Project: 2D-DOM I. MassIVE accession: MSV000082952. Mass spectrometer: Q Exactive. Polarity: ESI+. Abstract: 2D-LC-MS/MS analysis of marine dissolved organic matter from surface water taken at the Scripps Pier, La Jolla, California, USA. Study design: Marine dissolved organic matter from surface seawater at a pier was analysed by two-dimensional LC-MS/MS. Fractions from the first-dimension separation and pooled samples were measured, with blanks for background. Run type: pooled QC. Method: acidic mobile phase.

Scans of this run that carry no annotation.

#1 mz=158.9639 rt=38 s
* 90.9771=100
* 99.9804=3
* 117.9907=47
* 136.0011=51
* 141.0063=9
* 154.0116=2

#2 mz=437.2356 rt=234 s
* 83.0498=8
* 329.1409=9
* 355.1182=9
* 383.1542=11
* 391.1435=11
* 405.1205=8
* 419.1327=12
* 419.1816=12
* 420.1734=16
* 437.2392=100

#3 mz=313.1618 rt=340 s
* 147.0809=14
* 147.1172=11
* 175.0760=11
* 179.0710=12
* 193.0863=10
* 207.1017=11
* 217.0859=9
* 221.0810=15
* 235.0966=19
* 313.1618=100

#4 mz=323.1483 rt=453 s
* 125.0601=18
* 203.1066=26
* 231.1008=28
* 245.1163=21
* 245.1534=19
* 263.1281=21
* 265.1435=22
* 291.1229=26
* 305.1753=18
* 323.1474=100

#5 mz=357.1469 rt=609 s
* 81.0703=4
* 95.0859=7
* 109.1013=7
* 121.1013=4
* 149.0959=4
* 161.0961=5
* 195.1161=4
* 209.1314=4
* 325.1410=4
* 357.1457=100

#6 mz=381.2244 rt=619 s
* 95.0859=25
* 109.1017=28
* 113.0603=17
* 119.0859=23
* 123.0808=18
* 129.0477=27
* 131.0858=18
* 133.1015=19
* 145.0431=29
* 381.2191=100
